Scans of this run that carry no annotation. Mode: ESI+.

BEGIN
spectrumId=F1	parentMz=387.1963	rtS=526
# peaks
79.0552 | 8
81.0674 | 11
97.0670 | 12
105.0660 | 8
109.0699 | 10
150.0658 | 8
151.0603 | 10
161.0293 | 7
180.1770 | 9
190.0484 | 10
195.1380 | 11
213.1474 | 7
294.2350 | 9
305.8651 | 7
341.1931 | 15
351.3236 | 10
353.1921 | 10
385.2143 | 8
385.2586 | 29
385.3058 | 25
385.4129 | 9
387.1992 | 100
END

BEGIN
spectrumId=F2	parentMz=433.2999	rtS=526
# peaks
118.9941 | 8
164.9849 | 9
179.0017 | 50
180.9831 | 16
190.9109 | 8
194.9973 | 14
197.0175 | 24
210.0801 | 8
213.0066 | 24
232.9953 | 8
263.1445 | 9
267.0905 | 10
315.0743 | 8
321.1421 | 13
344.9721 | 9
351.2039 | 13
415.2291 | 9
422.7525 | 10
430.2776 | 10
431.2656 | 18
431.3073 | 13
433.3036 | 100
END

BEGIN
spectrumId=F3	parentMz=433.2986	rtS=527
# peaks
98.9825 | 4
164.9867 | 10
165.9869 | 4
179.0014 | 24
180.0033 | 9
180.9830 | 12
181.9779 | 4
194.9967 | 18
195.9980 | 8
196.9773 | 5
197.0129 | 15
198.9914 | 8
210.9915 | 6
213.0112 | 9
214.9875 | 7
249.0749 | 8
265.0761 | 5
267.0893 | 5
281.1047 | 9
297.0975 | 4
431.3692 | 4
433.2995 | 100
END

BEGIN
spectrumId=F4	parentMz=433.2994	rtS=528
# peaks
164.9841 | 31
165.9865 | 5
179.0006 | 67
180.0003 | 10
180.9812 | 22
181.9862 | 5
194.9949 | 36
196.9750 | 14
197.0118 | 28
198.0107 | 8
198.9934 | 4
199.9933 | 4
210.9910 | 8
213.0052 | 22
214.9863 | 9
217.0030 | 5
229.0004 | 10
249.0828 | 6
267.0901 | 10
281.1100 | 6
349.2093 | 4
433.3001 | 100
END

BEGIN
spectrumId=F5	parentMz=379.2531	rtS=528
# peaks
85.0658 | 8
87.0428 | 13
133.0155 | 11
140.9537 | 9
149.0510 | 9
151.0352 | 8
193.0525 | 74
194.0589 | 13
209.0471 | 48
210.0452 | 15
211.0703 | 12
227.1230 | 14
236.0045 | 9
246.8392 | 8
281.2299 | 12
293.1425 | 20
294.1473 | 20
296.1522 | 10
307.2169 | 11
361.2324 | 25
377.1813 | 27
379.2507 | 100
END

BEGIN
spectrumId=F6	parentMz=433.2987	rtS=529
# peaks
164.9854 | 16
166.9844 | 3
179.0009 | 39
180.0015 | 6
180.9805 | 11
181.9785 | 3
194.9946 | 21
195.9944 | 4
196.9752 | 4
197.0097 | 15
198.0127 | 3
198.9895 | 5
210.9889 | 6
213.0067 | 8
214.0045 | 3
214.9891 | 5
228.9992 | 7
263.0949 | 4
267.0902 | 6
281.1041 | 9
351.1802 | 3
433.2974 | 100
END

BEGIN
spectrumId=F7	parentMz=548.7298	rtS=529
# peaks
87.0460 | 16
103.0748 | 28
117.0896 | 100
123.0424 | 16
127.0484 | 15
142.9972 | 19
146.1160 | 24
175.1314 | 81
182.9662 | 19
204.1527 | 34
205.0898 | 15
209.0553 | 17
221.0875 | 18
233.1806 | 22
234.1772 | 19
250.2490 | 21
291.2225 | 16
298.3513 | 48
373.3129 | 16
379.2413 | 17
441.8244 | 19
546.4717 | 16
END

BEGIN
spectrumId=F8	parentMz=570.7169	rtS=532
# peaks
81.0303 | 33
91.0499 | 15
117.0921 | 11
141.1339 | 11
142.9429 | 11
194.1571 | 12
221.0635 | 10
221.1378 | 14
233.1810 | 29
247.8270 | 14
267.9350 | 10
273.1782 | 12
285.2173 | 10
311.2984 | 11
372.9188 | 13
410.8226 | 18
474.3357 | 14
567.5803 | 13
568.3107 | 14
568.3923 | 19
568.9789 | 14
570.7229 | 100
END

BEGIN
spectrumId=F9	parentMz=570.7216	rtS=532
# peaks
81.0316 | 11
96.0532 | 8
115.0792 | 10
168.9805 | 8
175.1233 | 8
185.1113 | 7
199.1434 | 9
202.0095 | 9
250.2224 | 9
291.2162 | 10
311.2935 | 9
375.1707 | 8
400.2656 | 9
447.2474 | 9
521.5624 | 9
524.8356 | 8
545.3430 | 9
567.2496 | 10
567.3235 | 10
568.5580 | 13
568.6143 | 10
570.7184 | 100
END

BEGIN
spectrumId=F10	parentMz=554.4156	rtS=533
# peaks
81.0307 | 20
87.0429 | 16
117.0929 | 35
118.0943 | 11
155.0604 | 12
157.1053 | 12
175.1321 | 20
186.1229 | 22
199.0739 | 11
265.0179 | 11
270.6971 | 11
282.2797 | 19
283.2961 | 16
291.2103 | 12
296.2611 | 19
331.2098 | 20
440.7905 | 13
545.3437 | 12
551.3211 | 12
551.6347 | 100
552.3515 | 14
554.4193 | 25
END

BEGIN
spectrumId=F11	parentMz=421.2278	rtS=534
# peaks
87.0394 | 6
88.0756 | 7
121.0638 | 7
141.1636 | 8
146.9810 | 12
149.1337 | 6
178.0480 | 6
183.1108 | 8
203.0452 | 10
205.1220 | 8
243.1087 | 7
250.0132 | 8
275.1038 | 7
277.1133 | 6
308.2569 | 5
321.1533 | 12
328.7658 | 5
339.1754 | 10
419.0000 | 6
419.2631 | 7
419.3484 | 8
421.2317 | 100
END

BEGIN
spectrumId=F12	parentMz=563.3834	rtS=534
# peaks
84.0436 | 17
102.0896 | 10
133.0850 | 15
175.1424 | 14
233.1778 | 13
241.8919 | 15
247.8289 | 12
282.2793 | 28
283.2693 | 10
299.2872 | 11
304.1699 | 11
310.2707 | 12
310.3134 | 24
311.3117 | 24
349.2728 | 14
427.2891 | 10
462.7363 | 11
503.3300 | 11
560.3791 | 27
561.3227 | 100
561.3831 | 29
561.4352 | 14
END

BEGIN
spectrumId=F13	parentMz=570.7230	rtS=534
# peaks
81.0295 | 15
157.1028 | 9
175.1312 | 13
186.1244 | 10
200.1272 | 13
217.1867 | 10
233.1664 | 10
301.9532 | 10
304.9211 | 9
330.9583 | 10
386.9743 | 12
421.2549 | 10
422.2439 | 9
449.2827 | 10
466.2469 | 9
483.2175 | 12
503.1021 | 9
555.4026 | 10
560.2972 | 9
568.4021 | 11
568.5675 | 12
570.7220 | 100
END

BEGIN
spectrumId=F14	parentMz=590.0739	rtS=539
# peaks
184.8915 | 6
193.0688 | 8
205.1451 | 7
233.1683 | 11
247.1665 | 8
248.1580 | 7
271.1457 | 6
276.1026 | 6
282.2814 | 8
303.9898 | 6
309.3317 | 8
310.3097 | 9
311.3132 | 6
336.2166 | 6
422.4913 | 8
425.0976 | 7
426.7177 | 7
586.4806 | 6
587.3114 | 9
587.4186 | 6
587.5569 | 13
590.0711 | 100
END

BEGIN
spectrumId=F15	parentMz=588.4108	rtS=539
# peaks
118.0929 | 23
123.9464 | 17
186.1513 | 14
215.1409 | 15
247.8287 | 21
253.1578 | 13
263.1886 | 13
267.1769 | 14
273.1728 | 16
343.0864 | 13
360.2110 | 12
420.8807 | 14
458.8177 | 15
475.1734 | 16
525.1979 | 13
558.0181 | 100
568.4041 | 14
585.3748 | 14
585.4847 | 20
585.7417 | 24
586.0483 | 84
588.4077 | 16
END

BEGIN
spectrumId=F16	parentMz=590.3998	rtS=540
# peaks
81.0304 | 19
87.0454 | 20
97.1039 | 11
99.0814 | 16
106.0229 | 13
185.1139 | 10
195.1451 | 11
205.0214 | 14
214.7878 | 15
233.1810 | 20
234.1771 | 14
248.1623 | 11
310.3093 | 11
367.7128 | 11
400.2625 | 19
475.1939 | 24
531.5682 | 11
587.5534 | 14
588.3860 | 43
588.4560 | 14
588.5609 | 15
590.3923 | 100
END

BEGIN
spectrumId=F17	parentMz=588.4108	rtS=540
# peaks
81.0289 | 40
87.0416 | 49
99.0807 | 38
130.0562 | 18
175.1288 | 23
186.1283 | 33
188.9192 | 20
215.0008 | 32
220.7681 | 30
241.9429 | 25
300.7910 | 19
302.2116 | 21
371.7398 | 25
383.1337 | 26
391.1917 | 24
421.2257 | 20
456.9934 | 18
485.3130 | 19
531.2057 | 19
558.0146 | 47
585.4417 | 53
586.0477 | 100
END

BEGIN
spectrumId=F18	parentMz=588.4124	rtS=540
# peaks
117.0888 | 100
159.1265 | 32
183.0101 | 19
186.0320 | 23
186.1251 | 44
215.1418 | 34
245.9320 | 23
247.8242 | 23
267.1713 | 19
287.2008 | 33
313.2041 | 18
333.1993 | 18
342.2214 | 19
349.9646 | 21
377.2345 | 30
389.2191 | 18
390.9578 | 28
409.1299 | 23
447.2814 | 27
558.0155 | 70
585.0800 | 20
586.0599 | 65
END

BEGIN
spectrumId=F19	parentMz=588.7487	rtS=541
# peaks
99.0801 | 24
115.0757 | 23
117.0903 | 20
157.1047 | 39
157.1262 | 20
175.1357 | 29
179.1131 | 19
186.1217 | 28
190.0434 | 18
233.1799 | 17
244.1618 | 20
313.2070 | 29
342.9145 | 19
351.9521 | 21
354.9217 | 23
454.2108 | 18
476.0058 | 23
558.0085 | 40
585.4062 | 46
585.9073 | 17
586.0462 | 100
586.8369 | 18
END

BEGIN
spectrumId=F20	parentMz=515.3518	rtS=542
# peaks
117.0901 | 7
132.0873 | 6
165.0539 | 7
190.9047 | 7
240.2658 | 6
249.0657 | 7
261.1075 | 6
268.0613 | 6
327.1721 | 8
340.2242 | 6
382.3022 | 6
416.2433 | 6
422.2050 | 6
423.2422 | 6
470.3469 | 7
471.2418 | 10
499.5204 | 8
512.4073 | 7
513.1874 | 10
513.3669 | 6
513.4205 | 11
515.3560 | 100
END

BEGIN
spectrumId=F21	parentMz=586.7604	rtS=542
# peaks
103.0765 | 19
113.1019 | 20
117.0903 | 100
130.0577 | 27
175.1337 | 68
180.0982 | 23
186.1203 | 47
215.1378 | 22
215.8624 | 22
244.1707 | 23
255.1561 | 20
267.0037 | 27
267.1797 | 19
389.2462 | 30
393.9676 | 20
458.7997 | 19
479.2786 | 20
558.0101 | 31
568.6094 | 21
583.3875 | 30
583.4569 | 19
585.0789 | 28
END

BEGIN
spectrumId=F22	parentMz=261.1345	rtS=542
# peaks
95.0850 | 69
129.1249 | 59
175.0635 | 78
195.8809 | 62
197.0758 | 91
241.2770 | 100
243.1021 | 59
258.8184 | 53
END

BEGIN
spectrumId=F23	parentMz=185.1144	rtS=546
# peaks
79.0541 | 4
97.1061 | 6
98.0588 | 6
99.0894 | 3
100.1074 | 3
122.0573 | 5
160.9790 | 4
167.1451 | 5
168.1090 | 4
173.9808 | 4
185.1150 | 100
END

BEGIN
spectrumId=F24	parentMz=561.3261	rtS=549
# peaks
274.1108 | 6
283.0145 | 6
284.8163 | 7
291.2139 | 8
299.3042 | 7
310.3126 | 12
326.3504 | 7
421.1803 | 6
441.0246 | 6
477.1381 | 7
487.1549 | 6
515.3062 | 12
527.1987 | 6
537.9146 | 7
550.3424 | 6
558.3492 | 6
558.5049 | 8
558.7990 | 6
559.3795 | 69
559.5046 | 19
559.5869 | 9
561.3245 | 100
END

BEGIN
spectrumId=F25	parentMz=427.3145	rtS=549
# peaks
101.0716 | 44
122.1111 | 69
163.1098 | 54
165.0555 | 54
165.0919 | 98
167.0476 | 50
171.0604 | 75
190.9018 | 77
198.2005 | 48
219.1386 | 67
231.1219 | 71
237.1704 | 46
243.1186 | 52
288.2104 | 54
289.8943 | 52
295.2903 | 46
312.1857 | 46
324.9225 | 48
346.8111 | 56
411.3118 | 69
420.7115 | 56
425.2414 | 100
END

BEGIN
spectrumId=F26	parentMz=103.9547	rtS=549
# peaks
98.9496 | 45
103.9544 | 100
END

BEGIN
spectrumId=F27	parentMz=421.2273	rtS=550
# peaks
146.9844 | 27
149.0387 | 6
161.0850 | 8
175.9067 | 7
220.2178 | 8
229.1514 | 6
235.1249 | 6
239.1404 | 5
253.1042 | 9
255.2373 | 6
255.8471 | 8
267.2042 | 6
280.7873 | 8
287.1243 | 7
320.1561 | 6
321.1424 | 14
329.1591 | 6
351.0466 | 9
377.3321 | 23
418.9933 | 6
419.2886 | 9
421.2310 | 100
END

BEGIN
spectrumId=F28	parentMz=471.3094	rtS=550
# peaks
134.9758 | 82
151.0755 | 50
153.0020 | 45
166.0476 | 50
207.1020 | 100
217.1923 | 71
225.1877 | 61
275.1619 | 79
301.1669 | 68
307.1837 | 58
341.3036 | 58
400.2475 | 71
429.1649 | 58
441.1227 | 63
450.9618 | 47
454.8943 | 53
468.2993 | 58
468.3598 | 55
468.4150 | 53
469.3144 | 74
469.3571 | 76
469.4018 | 53
END

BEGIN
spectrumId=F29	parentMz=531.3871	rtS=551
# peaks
87.0455 | 9
89.0590 | 11
131.0875 | 10
147.1217 | 10
197.0426 | 10
208.0715 | 8
229.8145 | 8
258.9555 | 8
273.0083 | 11
291.2107 | 9
296.3406 | 8
355.2427 | 11
364.8573 | 9
413.0343 | 8
413.1796 | 8
469.1944 | 9
507.8435 | 8
528.3269 | 8
529.2896 | 14
529.3486 | 25
529.5659 | 10
531.3865 | 100
END

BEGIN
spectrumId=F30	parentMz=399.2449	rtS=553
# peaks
101.0950 | 44
133.0891 | 11
136.0625 | 14
173.0119 | 11
199.0746 | 83
205.0303 | 9
219.0436 | 8
244.9466 | 8
297.1285 | 14
299.1617 | 100
300.1651 | 31
309.1729 | 9
309.2083 | 16
336.3300 | 10
360.1232 | 14
362.1595 | 9
364.1739 | 12
380.3927 | 17
384.2962 | 15
397.2596 | 19
397.2891 | 15
399.2455 | 80
END

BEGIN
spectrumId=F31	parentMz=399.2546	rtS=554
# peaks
101.0937 | 18
135.0341 | 8
165.9972 | 8
169.0320 | 13
171.0923 | 7
180.8432 | 6
197.1145 | 6
199.0733 | 45
227.1753 | 6
233.0793 | 7
260.1123 | 9
296.3058 | 14
299.1615 | 100
299.3071 | 7
311.3008 | 14
357.1635 | 7
379.3076 | 7
397.1830 | 15
397.2581 | 9
397.2934 | 15
397.3284 | 14
397.4100 | 8
END

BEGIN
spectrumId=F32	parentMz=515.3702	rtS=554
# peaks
95.0776 | 43
167.9385 | 38
171.1439 | 36
172.1402 | 59
181.0470 | 40
188.0675 | 53
200.1259 | 55
203.0680 | 40
215.1680 | 40
233.1525 | 38
239.8014 | 79
313.1593 | 43
323.1830 | 41
346.2873 | 48
381.2111 | 45
385.1898 | 38
411.2906 | 41
444.2743 | 48
496.3653 | 38
513.2643 | 41
513.3341 | 74
513.3841 | 100
END

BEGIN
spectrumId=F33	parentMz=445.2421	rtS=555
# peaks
107.0851 | 7
117.0557 | 9
141.1600 | 8
167.0325 | 26
175.1163 | 7
187.1510 | 9
199.0735 | 18
207.0262 | 7
245.1593 | 11
275.8810 | 10
283.1155 | 12
299.1622 | 13
316.0328 | 11
354.2413 | 8
386.0452 | 7
396.2899 | 7
399.2518 | 62
400.2578 | 11
439.3909 | 8
443.2938 | 58
443.3373 | 81
445.2423 | 100
END

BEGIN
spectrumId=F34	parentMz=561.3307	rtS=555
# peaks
131.0905 | 13
147.0046 | 8
150.9290 | 10
162.9049 | 10
172.0257 | 6
179.1056 | 6
182.8716 | 8
206.0821 | 10
218.1124 | 8
249.0592 | 6
282.2792 | 18
287.1849 | 7
291.2151 | 12
310.3112 | 20
421.2372 | 6
422.2922 | 6
499.3359 | 7
515.3183 | 18
525.1292 | 7
543.2943 | 7
559.3757 | 100
559.5164 | 20
END

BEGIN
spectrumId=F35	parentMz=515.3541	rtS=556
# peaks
87.0433 | 6
107.9634 | 5
116.1108 | 7
133.0860 | 11
135.1194 | 10
179.0809 | 6
190.9003 | 14
235.0392 | 9
249.0673 | 6
279.1625 | 5
349.1533 | 7
355.2397 | 8
365.1957 | 5
396.9084 | 7
447.3781 | 7
469.3226 | 5
469.3966 | 6
499.5595 | 7
512.4131 | 6
513.3623 | 9
513.4048 | 7
515.3552 | 100
END

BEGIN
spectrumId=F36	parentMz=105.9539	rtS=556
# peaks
105.0018 | 81
105.9561 | 45
106.0861 | 100
END

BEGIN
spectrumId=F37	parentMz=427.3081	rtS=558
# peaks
80.9367 | 4
81.0694 | 6
113.1348 | 4
115.0730 | 4
155.1461 | 4
183.1149 | 6
221.0197 | 6
222.0893 | 4
222.7449 | 5
242.1292 | 4
255.9910 | 4
257.1167 | 5
259.1129 | 4
291.1951 | 4
302.3032 | 4
307.1878 | 5
335.2219 | 4
341.0500 | 4
351.1788 | 5
425.2203 | 4
425.2891 | 9
427.3059 | 100
END

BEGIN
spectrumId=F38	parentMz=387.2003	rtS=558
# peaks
131.0707 | 4
132.1007 | 5
137.1335 | 4
166.0594 | 6
175.1205 | 3
184.8823 | 3
195.8960 | 5
220.8647 | 3
238.1300 | 5
250.1471 | 4
295.1899 | 5
298.8399 | 3
305.2296 | 4
315.0052 | 4
318.9594 | 3
341.1991 | 4
367.3413 | 3
371.2295 | 3
385.1757 | 4
385.2581 | 43
385.2904 | 21
387.2006 | 100
END

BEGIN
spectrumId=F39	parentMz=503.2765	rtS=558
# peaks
117.0928 | 7
133.0993 | 6
175.1005 | 8
203.8841 | 6
209.0524 | 6
229.0008 | 7
290.1155 | 8
311.1780 | 7
339.1976 | 9
360.2052 | 8
376.2832 | 7
413.7171 | 8
435.1985 | 9
435.3793 | 7
457.0684 | 8
457.2765 | 22
459.2925 | 7
500.4095 | 10
501.2672 | 6
501.3100 | 14
501.3803 | 18
503.2824 | 100
END

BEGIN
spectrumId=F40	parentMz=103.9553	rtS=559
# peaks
80.9393 | 41
98.9448 | 100
END

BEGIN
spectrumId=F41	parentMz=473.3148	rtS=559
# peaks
97.0998 | 7
154.1458 | 6
181.0671 | 5
184.8848 | 5
191.8999 | 7
207.1405 | 5
222.8711 | 6
233.1553 | 5
251.0346 | 5
254.1044 | 5
257.0761 | 5
307.1032 | 5
328.7651 | 5
335.2894 | 5
427.2618 | 5
433.3860 | 5
437.3320 | 6
439.2376 | 5
443.3227 | 5
471.2231 | 7
471.3275 | 100
473.3148 | 27
END

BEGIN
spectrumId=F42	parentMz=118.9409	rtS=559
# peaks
98.9527 | 61
100.0768 | 53
106.9379 | 100
END

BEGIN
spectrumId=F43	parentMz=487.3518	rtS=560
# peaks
135.0762 | 93
145.1202 | 90
171.1161 | 87
184.9749 | 70
209.1543 | 80
221.0719 | 70
228.2389 | 77
265.1367 | 83
267.1075 | 70
271.1868 | 70
281.0982 | 87
311.2307 | 80
318.0219 | 97
319.0027 | 70
333.1971 | 70
336.0148 | 100
397.2973 | 83
427.2650 | 80
433.2470 | 100
447.2538 | 87
485.3342 | 83
485.3683 | 90
END

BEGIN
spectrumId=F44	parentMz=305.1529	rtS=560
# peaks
75.1003 | 54
111.0459 | 62
111.1150 | 61
124.0856 | 45
137.0582 | 57
190.8969 | 66
191.0298 | 55
193.1451 | 43
209.8748 | 52
272.1342 | 38
281.9244 | 50
283.8653 | 46
289.1224 | 91
303.1402 | 100
303.1750 | 61
END

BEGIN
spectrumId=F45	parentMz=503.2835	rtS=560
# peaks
103.0737 | 6
119.0861 | 7
122.0414 | 6
193.0793 | 6
217.0468 | 6
224.0499 | 6
247.1143 | 6
251.2441 | 8
300.8859 | 7
312.9471 | 6
328.8707 | 7
358.1914 | 6
399.1838 | 6
457.2781 | 15
458.2368 | 7
459.1300 | 6
466.3304 | 6
501.1363 | 8
501.2946 | 6
501.3318 | 10
501.3696 | 7
503.2872 | 100
END

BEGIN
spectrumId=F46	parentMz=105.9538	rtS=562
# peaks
77.9879 | 100
END

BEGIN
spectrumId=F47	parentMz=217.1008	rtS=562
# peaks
79.0536 | 3
139.0588 | 4
177.1647 | 7
192.9448 | 4
193.9384 | 7
217.1043 | 100
END

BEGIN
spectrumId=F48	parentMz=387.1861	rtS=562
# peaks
86.8892 | 11
98.9818 | 11
140.9568 | 16
148.9614 | 11
170.1942 | 9
175.0417 | 14
175.1291 | 17
179.0315 | 14
181.0805 | 21
187.0755 | 10
195.1290 | 14
241.2330 | 13
244.9734 | 14
283.1486 | 9
297.1248 | 12
299.2213 | 10
318.1631 | 9
339.1997 | 10
341.1940 | 34
342.1885 | 17
371.2184 | 15
385.2597 | 100
END

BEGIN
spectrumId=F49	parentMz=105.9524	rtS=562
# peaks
106.0643 | 100
END

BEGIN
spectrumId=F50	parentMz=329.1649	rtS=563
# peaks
168.1364 | 62
179.0714 | 81
179.1028 | 97
188.9211 | 54
260.0044 | 62
263.8850 | 65
268.1141 | 76
269.2453 | 59
283.1477 | 100
284.8110 | 57
311.1756 | 81
327.1420 | 57
327.2519 | 92
END

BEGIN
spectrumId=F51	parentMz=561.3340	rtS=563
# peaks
147.0029 | 7
152.0843 | 8
165.0153 | 6
239.1145 | 7
282.2874 | 11
283.0273 | 7
284.2812 | 7
299.2828 | 6
299.2993 | 9
310.3088 | 11
332.9270 | 7
417.0210 | 7
458.2738 | 6
515.3186 | 24
516.3279 | 16
517.3298 | 10
536.3658 | 11
552.2904 | 10
552.8121 | 7
559.3843 | 100
559.5168 | 33
559.6288 | 8
END

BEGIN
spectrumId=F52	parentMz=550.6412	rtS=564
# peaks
81.0701 | 59
143.1051 | 44
153.0482 | 52
153.1383 | 46
224.2388 | 41
227.1031 | 52
237.1115 | 61
240.2255 | 46
241.1035 | 48
242.8754 | 43
256.2447 | 54
275.0826 | 46
287.1004 | 43
298.3127 | 41
298.3512 | 100
342.8798 | 56
385.1018 | 44
435.3243 | 44
479.4403 | 48
533.4507 | 43
547.3414 | 74
548.3932 | 79
END

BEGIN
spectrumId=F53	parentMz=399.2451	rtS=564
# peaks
98.9847 | 10
181.1626 | 12
184.9499 | 12
199.0742 | 19
230.1720 | 11
232.0650 | 11
257.1181 | 11
277.1320 | 16
299.0859 | 13
299.1644 | 22
299.7808 | 11
300.1704 | 15
352.3241 | 10
357.1158 | 9
359.0376 | 12
363.1768 | 10
385.1953 | 16
396.4161 | 9
397.1805 | 33
397.2202 | 14
397.3154 | 21
399.2455 | 100
END

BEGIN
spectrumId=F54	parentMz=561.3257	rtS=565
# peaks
85.1003 | 5
90.9735 | 6
131.0029 | 5
178.1040 | 5
225.0417 | 5
247.2368 | 5
282.2850 | 11
295.1772 | 5
309.3332 | 6
310.3097 | 8
363.3360 | 6
514.1624 | 5
515.3085 | 11
516.3245 | 8
557.5929 | 7
558.3771 | 7
558.5853 | 10
559.3191 | 9
559.3840 | 100
559.5260 | 29
559.5734 | 7
561.3251 | 99
END

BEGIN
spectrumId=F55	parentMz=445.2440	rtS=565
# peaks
89.0574 | 5
107.9655 | 24
135.1194 | 7
173.1343 | 6
177.0272 | 10
179.0428 | 7
199.0728 | 11
244.9901 | 7
257.0050 | 5
299.1678 | 7
317.0260 | 7
323.2498 | 5
340.9105 | 10
347.0470 | 10
379.2820 | 6
385.2101 | 8
399.2627 | 33
400.2564 | 5
404.9217 | 5
443.2274 | 7
443.3345 | 75
445.2415 | 100
END

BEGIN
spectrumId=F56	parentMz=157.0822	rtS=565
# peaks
115.0476 | 9
125.0014 | 9
129.9313 | 8
131.9632 | 4
145.9738 | 8
148.9684 | 5
157.0834 | 100
END

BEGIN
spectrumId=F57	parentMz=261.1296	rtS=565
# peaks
198.1264 | 4
220.1771 | 5
226.8964 | 4
245.1076 | 3
261.1306 | 100
END

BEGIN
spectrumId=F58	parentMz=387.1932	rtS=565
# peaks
95.0833 | 3
102.0903 | 3
130.0867 | 3
150.9986 | 3
155.0349 | 3
216.9742 | 4
218.9176 | 3
228.0529 | 3
228.2016 | 3
251.1254 | 3
257.9842 | 3
266.1459 | 3
268.9222 | 3
277.2161 | 3
341.1936 | 13
342.1974 | 5
350.3071 | 4
371.2187 | 4
385.2119 | 7
385.2665 | 35
385.3441 | 5
387.1981 | 100
END

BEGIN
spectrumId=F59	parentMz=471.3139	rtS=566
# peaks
145.0819 | 42
174.1277 | 48
177.0820 | 34
190.9055 | 42
217.0458 | 44
219.1183 | 31
288.9708 | 56
293.1342 | 45
304.0570 | 34
346.9865 | 42
349.1570 | 35
353.1600 | 64
379.3915 | 40
410.9986 | 31
425.3100 | 37
429.3679 | 37
430.1425 | 37
440.2641 | 31
461.1788 | 53
468.4235 | 40
469.2635 | 100
469.3681 | 64
END

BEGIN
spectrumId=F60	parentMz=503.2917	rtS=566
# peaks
122.0624 | 4
123.0772 | 6
165.0858 | 8
177.1653 | 4
205.1903 | 5
209.8669 | 4
226.2172 | 4
229.1591 | 4
229.1984 | 6
244.2129 | 4
250.9738 | 4
261.0605 | 4
262.1481 | 5
422.7915 | 6
428.4300 | 4
432.1402 | 4
457.2803 | 19
459.2786 | 4
460.8295 | 4
501.3270 | 7
501.3794 | 14
503.2842 | 100
END

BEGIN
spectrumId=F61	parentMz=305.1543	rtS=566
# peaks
91.0575 | 36
91.9716 | 26
108.0908 | 31
123.0702 | 27
150.9992 | 42
184.9792 | 36
189.0268 | 29
207.0570 | 32
212.2376 | 27
221.1023 | 44
232.0884 | 24
232.1332 | 45
277.8975 | 31
296.0524 | 29
303.1060 | 35
303.1406 | 100
END

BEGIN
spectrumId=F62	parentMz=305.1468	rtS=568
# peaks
95.0847 | 24
107.0460 | 19
132.9872 | 31
149.0779 | 18
166.8934 | 31
227.1936 | 20
247.1240 | 19
249.1417 | 21
285.1344 | 19
289.1235 | 22
293.1523 | 23
303.1444 | 100
END

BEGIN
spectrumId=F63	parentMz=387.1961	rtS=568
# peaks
97.1011 | 7
118.0811 | 7
134.1004 | 7
138.0582 | 6
162.0125 | 6
175.0655 | 7
193.0768 | 5
219.0609 | 7
219.0809 | 8
225.0484 | 6
282.2886 | 8
301.0061 | 7
327.1336 | 6
341.1921 | 19
371.2415 | 8
376.6915 | 11
385.1380 | 9
385.2021 | 7
385.2602 | 31
385.2953 | 17
385.3460 | 8
387.1983 | 100
END

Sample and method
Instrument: maXis
Study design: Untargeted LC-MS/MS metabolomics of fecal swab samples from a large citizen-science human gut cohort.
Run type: blank
Project: AmericanGut3K dataset
